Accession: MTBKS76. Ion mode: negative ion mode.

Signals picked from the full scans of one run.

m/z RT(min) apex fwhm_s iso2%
357.090 11.44 1.4e4 15 -
425.078 11.44 1.7e3 12 -
479.142 11.60 4.4e3 12 -
433.136 11.60 1.9e3 12 -
547.130 11.60 1.6e3 12 -
351.130 11.69 2.5e3 15 -
345.084 11.80 1.1e4 12 -
299.078 11.80 5.1e3 12 -
519.049 11.80 3.2e3 12 -
367.066 11.80 2.6e3 12 -
648.190 11.80 1.7e3 12 -
521.046 11.80 1.6e3 18 -
335.055 11.80 1.5e3 12 -
329.086 11.85 2.7e3 12 -
261.098 11.85 1.6e3 15 -
232.059 11.90 3.6e3 18 -
294.030 11.90 3.0e3 18 -
300.047 11.90 2.6e3 18 -
994.406 11.90 2.5e3 18 -
406.024 11.90 2.2e3 18 -
222.956 11.90 2.2e3 114 -
401.024 11.90 1.7e3 219 -
351.134 11.90 1.6e3 12 -
530.110 11.94 5.2e3 11 -
677.196 11.94 4.4e3 14 -
362.018 11.94 1.8e3 18 -
493.158 11.99 2.2e3 11 -
486.120 12.04 2.7e3 14 -
392.151 12.09 1.9e3 17 -
685.186 12.23 1.6e3 18 -
478.062 12.28 1.6e3 343 -
630.189 12.33 3.6e3 62 -
697.174 12.39 2.0e3 44 -
282.183 12.39 1.6e3 12 -
623.133 12.48 1.6e3 102 -
549.148 12.53 2.0e3 12 -
341.092 12.73 5.2e3 14 -
246.135 12.73 3.5e3 17 -
293.125 12.81 1.2e4 16 -
361.112 12.81 3.9e3 11 -
345.120 12.81 3.1e3 14 -
513.095 12.81 2.9e3 11 -
339.130 12.81 2.5e3 19 -
642.236 12.81 1.7e3 11 -
335.099 12.81 1.6e3 14 -
535.077 12.81 1.6e3 17 -
585.114 12.91 4.8e3 11 -
443.178 13.00 4.0e3 14 -
351.130 13.10 6.5e3 15 -
260.114 13.10 1.8e3 12 -
421.173 13.10 1.8e3 15 -
460.232 13.15 4.2e3 15 -
282.183 13.15 1.9e3 18 -
611.185 13.20 4.1e3 15 -
162.954 13.20 2.7e3 198 -
160.957 13.25 3.5e3 155 -
404.165 13.29 3.4e3 93 -
471.150 13.29 2.9e3 99 -
261.008 13.60 2.1e3 14 -
329.088 13.64 3.0e3 15 -
449.168 13.64 2.2e3 15 -
375.094 13.68 3.8e3 15 -
359.099 13.73 2.9e3 15 -
529.305 13.79 9.6e3 15 -
286.040 14.06 1.5e3 12 -
314.594 14.09 5.7e3 15 -
719.157 14.09 3.9e3 12 -
871.140 14.09 3.4e3 12 -
687.145 14.09 3.2e3 12 -
651.169 14.09 3.1e3 15 -
207.060 14.09 2.5e3 221 -
873.138 14.09 2.2e3 12 -
713.150 14.09 1.5e3 15 -
757.318 14.14 4.8e3 11 -
209.731 14.14 2.8e3 15 -
386.147 14.29 2.9e3 15 -
583.130 14.29 2.3e3 12 -
392.151 14.35 4.3e3 19 -
567.105 14.35 2.6e3 12 -
162.954 14.35 1.9e3 15 -
503.143 14.39 2.1e3 12 -
543.195 14.50 2.8e3 103 -
1028.353 14.55 1.1e4 11 14
982.348 14.55 7.6e3 11 16
1018.324 14.55 1.8e3 14 -
344.118 14.55 1.5e3 20 -
499.147 14.59 3.2e3 14 -
134.388 14.59 2.2e3 14 -
565.216 14.59 1.9e3 17 -
807.335 14.64 6.8e3 14 -
329.089 14.64 3.9e3 16 -
752.275 14.64 3.7e3 16 -
329.125 14.64 1.8e3 78 -
713.104 14.64 1.7e3 14 -
601.110 14.64 1.6e3 14 -
617.173 14.64 1.5e3 20 -
623.134 14.68 9.3e3 16 59
645.116 14.68 7.9e3 16 56
201.581 14.68 5.9e3 16 -
539.138 14.68 4.8e3 14 -
439.139 14.68 4.1e3 16 33
461.121 14.68 3.6e3 16 -
829.318 14.68 3.0e3 14 -
533.121 14.68 2.6e3 16 -
745.261 14.68 2.4e3 14 -
487.124 14.68 2.0e3 16 -
774.258 14.68 1.7e3 16 -
397.077 14.68 1.5e3 14 -
456.146 14.77 3.9e3 17 -
299.078 14.77 1.8e3 14 -
677.198 14.77 1.5e3 14 -
470.125 14.87 2.7e3 17 -
394.173 14.91 2.6e3 15 -
476.100 14.91 2.1e3 15 -
342.092 15.02 4.2e3 82 -
248.974 15.02 2.1e3 145 -
377.066 15.02 1.7e3 84 -
399.101 15.06 4.9e3 71 -
160.957 15.06 3.5e3 105 -
409.076 15.06 3.0e3 79 -
511.182 15.06 2.8e3 68 -
486.157 15.06 2.3e3 14 -
663.165 15.06 1.9e3 65 53
561.060 15.11 4.5e3 76 -
1012.358 15.11 3.3e3 11 -
563.056 15.16 3.1e3 73 20
455.178 15.16 1.9e3 14 -
516.053 15.20 5.5e3 16 -
518.050 15.20 3.6e3 16 -
410.076 15.20 2.7e3 16 -
645.194 15.20 2.7e3 16 -
690.201 15.20 2.4e3 73 -
389.110 15.20 2.1e3 76 -
332.060 15.20 2.1e3 13 -
387.094 15.20 2.1e3 56 -
455.082 15.25 2.8e3 77 -
501.132 15.29 4.5e3 13 -
405.051 15.33 4.8e3 16 -
674.206 15.33 1.7e3 64 -
387.131 15.38 3.5e3 16 -
439.087 15.38 2.2e3 78 -
387.001 15.38 1.8e3 68 -
545.151 15.42 2.0e3 70 -
477.163 15.47 7.8e3 70 -
545.064 15.47 3.2e3 65 52
866.303 15.47 2.3e3 25 24
325.094 15.51 3.8e3 73 -
365.019 15.56 6.9e3 71 -
344.118 15.56 2.9e3 17 -
395.193 15.56 1.7e3 17 -
512.100 15.61 2.6e3 11 -
327.109 15.61 1.7e3 71 -
393.081 15.61 1.6e3 48 -
455.179 15.66 2.1e3 15 -
515.142 15.70 5.5e3 91 -
323.136 15.76 1.9e3 32 -
598.275 15.76 1.6e3 17 -
321.120 15.81 1.8e3 18 -
630.163 15.81 1.6e3 85 -
467.089 15.85 3.6e3 18 -
717.161 15.85 2.6e3 14 -
533.166 15.85 2.2e3 14 -
345.120 15.85 2.1e3 15 -
611.183 15.90 4.6e3 14 -
497.190 15.90 2.7e3 14 -
335.136 15.90 2.1e3 14 -
641.055 15.90 1.6e3 17 -
719.159 15.90 1.6e3 14 -
403.162 16.00 1.0e4 17 -
339.131 16.00 2.9e3 17 -
471.150 16.00 1.9e3 17 -
451.183 16.00 1.8e3 23 -
529.158 16.04 4.8e3 12 -
436.220 16.09 1.3e4 17 -
329.125 16.09 9.6e3 19 -
405.178 16.09 4.4e3 22 -
375.131 16.09 4.3e3 19 -
595.263 16.09 3.1e3 14 -
549.096 16.09 2.5e3 16 -
443.118 16.09 2.4e3 22 -
551.093 16.09 1.5e3 17 -
373.115 16.19 2.6e3 36 -
471.173 16.23 5.8e3 19 14
285.062 16.27 2.8e3 75 -
491.142 16.36 4.5e3 16 -
387.001 16.36 2.1e3 21 -
411.128 16.36 2.0e3 11 -
471.149 16.45 9.8e3 15 -
365.019 16.45 9.5e3 21 -
645.114 16.45 4.1e3 15 -
623.132 16.45 3.8e3 15 -
201.581 16.45 3.0e3 15 -
625.129 16.45 2.9e3 18 -
606.242 16.45 2.6e3 13 -
647.111 16.45 2.6e3 15 -
539.137 16.45 2.3e3 15 -
752.273 16.45 2.1e3 15 -
461.121 16.45 1.7e3 15 -
202.072 16.45 1.7e3 20 -
439.138 16.45 1.7e3 13 -
444.024 16.49 2.2e3 23 -
551.183 16.49 1.6e3 18 -
447.115 16.53 2.7e3 15 -
834.366 16.53 1.5e3 221 -
359.135 16.61 2.7e3 13 -
457.194 16.61 2.7e3 55 -
147.732 16.65 2.7e3 12 -
663.164 16.70 1.3e4 14 58
685.146 16.70 8.0e3 14 52
579.169 16.70 5.9e3 14 -
221.597 16.70 5.7e3 14 -
479.170 16.70 5.5e3 14 -
887.396 16.70 4.6e3 10 -
792.305 16.70 4.3e3 14 -
501.152 16.70 3.3e3 14 -
573.152 16.70 3.1e3 14 -
465.175 16.70 2.4e3 10 -
481.167 16.70 2.0e3 10 -
389.146 16.70 1.8e3 73 -
641.139 16.70 1.7e3 10 -
527.156 16.70 1.6e3 10 -
523.120 16.70 1.6e3 12 -
785.290 16.74 1.4e4 12 -
758.189 16.78 2.2e3 12 -
807.273 16.78 2.1e3 10 -
722.226 16.78 2.0e3 17 -
669.268 16.78 1.8e3 12 -
387.094 16.81 1.4e4 14 -
377.065 16.81 1.1e4 14 -
170.544 16.81 8.3e3 14 -
629.047 16.81 5.3e3 12 64
179.035 16.81 5.1e3 14 -
113.697 16.81 3.8e3 14 -
477.064 16.81 3.5e3 14 -
583.041 16.81 3.2e3 14 -
421.015 16.81 3.2e3 14 -
423.013 16.81 3.2e3 14 -
751.173 16.81 2.9e3 9 -
379.062 16.81 2.9e3 14 -
545.179 16.81 2.9e3 14 -
565.053 16.81 2.8e3 17 -
613.167 16.81 2.7e3 12 -
523.070 16.81 2.2e3 15 -
585.038 16.81 2.1e3 14 -
445.053 16.81 1.9e3 17 -
431.121 16.81 1.7e3 19 -
635.150 16.81 1.5e3 7 -
685.202 16.86 7.1e3 12 -
471.047 16.86 3.4e3 14 -
773.253 16.86 3.3e3 12 -
587.054 16.86 1.5e3 21 -
389.110 16.90 1.4e4 15 -
692.216 16.90 3.3e3 15 -
379.081 16.90 2.6e3 17 -
585.056 16.90 2.0e3 21 -
479.080 16.90 1.5e3 17 -
563.075 16.94 7.1e3 15 58
411.092 16.94 6.0e3 17 -
405.178 16.94 4.8e3 15 -
407.174 16.94 4.7e3 15 -
387.130 16.94 4.7e3 17 -
203.083 16.94 3.9e3 17 -
775.270 16.94 3.2e3 12 -
569.177 16.94 3.2e3 12 -
207.060 16.94 2.9e3 190 -
547.195 16.94 2.2e3 12 -
425.049 16.94 1.8e3 21 -
513.023 16.94 1.5e3 17 -
513.082 16.94 1.5e3 10 -
365.086 16.94 1.5e3 15 -
434.204 16.94 1.5e3 10 -
431.157 16.98 1.3e4 15 -
271.070 16.98 1.0e4 19 -
635.248 16.98 8.5e3 12 -
467.134 16.98 7.7e3 15 25
429.156 16.98 4.6e3 12 -
445.035 16.98 4.2e3 19 -
339.058 16.98 4.0e3 19 -
780.269 16.98 3.8e3 15 -
249.088 16.98 3.7e3 17 -
238.582 16.98 3.4e3 15 -
703.236 16.98 3.4e3 12 -
719.116 16.98 3.2e3 15 -
817.483 16.98 2.9e3 17 -
447.032 16.98 2.7e3 19 -
333.041 16.98 2.7e3 19 -
1033.417 16.98 2.3e3 17 -
423.053 16.98 2.1e3 22 -
535.122 16.98 1.5e3 17 -
613.138 17.02 3.0e3 17 -
721.112 17.02 1.7e3 10 -
607.121 17.02 1.7e3 12 -
757.259 17.06 1.8e3 10 -
583.130 17.10 3.5e3 12 -
407.018 17.10 1.7e3 12 -
674.205 17.14 9.5e3 15 -
393.081 17.14 9.5e3 15 -
361.070 17.14 9.4e3 15 29
549.221 17.14 8.2e3 20 -
185.550 17.14 4.9e3 15 -
649.238 17.14 4.0e3 12 -
613.052 17.14 3.9e3 15 -
507.074 17.14 3.0e3 12 -
615.049 17.14 2.4e3 15 -
123.700 17.14 2.0e3 12 -
461.069 17.14 1.9e3 15 -
501.058 17.14 1.6e3 12 -
405.020 17.14 1.5e3 15 -
565.088 17.14 1.5e3 12 -
285.062 17.17 9.8e3 18 -
651.195 17.17 5.2e3 12 -
391.123 17.17 3.1e3 18 -
611.164 17.17 3.0e3 12 -
415.125 17.17 2.6e3 12 -
353.050 17.17 1.9e3 15 -
549.057 17.17 1.7e3 12 -
307.104 17.26 1.5e3 18 -
902.258 17.31 3.2e3 14 -
390.178 17.31 2.7e3 32 -
307.141 17.36 3.7e3 17 -
327.109 17.41 1.2e4 17 -
373.115 17.41 1.0e4 17 -
436.220 17.41 9.6e3 17 -
395.097 17.41 5.3e3 17 -
329.125 17.41 4.6e3 14 -
547.080 17.41 3.9e3 17 61
375.131 17.41 2.5e3 14 -
569.064 17.41 1.9e3 12 -
443.119 17.41 1.7e3 14 -
549.096 17.41 1.7e3 17 -
416.205 17.46 3.3e3 20 -
395.193 17.46 3.1e3 20 -
405.178 17.46 2.6e3 17 -
417.142 17.46 2.3e3 14 -
676.222 17.46 2.1e3 17 -
401.110 17.50 4.7e3 72 -
355.104 17.50 1.8e3 72 -
299.078 17.55 2.0e3 20 -
365.146 17.66 2.2e3 20 -
563.200 17.66 1.6e3 15 -
387.131 17.70 8.2e3 15 -
630.163 17.70 6.0e3 12 -
491.142 17.70 5.2e3 17 -
561.095 17.70 1.7e3 12 -
559.130 17.70 1.5e3 15 -
447.188 17.75 3.6e3 17 -
661.235 17.84 3.2e3 14 -
425.167 17.84 2.9e3 17 -
585.205 17.84 2.1e3 11 -
767.212 17.84 1.5e3 17 -
583.218 17.84 1.5e3 17 -
561.059 17.89 1.7e3 26 -
409.076 17.93 2.0e3 34 -
219.966 17.98 2.2e3 478 -
433.136 18.02 4.6e3 20 -
504.208 18.02 2.4e3 15 -
477.162 18.02 2.0e3 15 -
570.070 18.06 3.8e3 566 -
389.146 18.10 1.4e4 15 -
264.968 18.10 6.5e3 1088 -
266.965 18.10 4.4e3 911 -
563.110 18.10 2.5e3 12 -
389.182 18.10 2.2e3 15 -
797.312 18.10 2.0e3 70 -
457.133 18.10 1.9e3 17 -
585.345 18.14 2.5e3 338 -
525.181 18.18 8.6e3 15 -
631.158 18.18 8.3e3 15 58
411.188 18.18 6.5e3 15 -
447.164 18.18 4.0e3 15 -
447.152 18.18 3.9e3 70 -
593.169 18.18 2.3e3 17 -
228.597 18.18 2.1e3 10 -
587.151 18.18 1.5e3 10 -
563.074 18.22 4.7e3 17 58
585.056 18.22 3.3e3 17 -
760.299 18.22 2.8e3 17 -
692.215 18.22 2.7e3 19 -
699.146 18.22 2.4e3 12 -
820.291 18.22 2.2e3 12 -
755.300 18.22 1.9e3 10 -
731.280 18.22 1.6e3 17 -
587.053 18.22 1.6e3 17 -
411.092 18.26 7.4e3 17 -
291.135 18.26 4.0e3 12 -
345.119 18.26 3.5e3 19 -
171.552 18.26 1.6e3 10 -
479.079 18.26 1.6e3 17 -
549.184 18.30 1.7e3 12 -
729.246 18.34 2.9e3 15 -
661.234 18.38 4.7e3 15 -
767.212 18.38 2.7e3 15 -
769.210 18.38 1.7e3 15 -
530.899 18.38 1.6e3 138 -
549.220 18.42 1.1e4 15 -
547.241 18.42 2.5e3 15 -
583.218 18.42 2.5e3 15 -
617.208 18.47 1.7e3 12 -
563.163 18.55 1.8e3 12 -
489.163 18.55 1.8e3 12 -
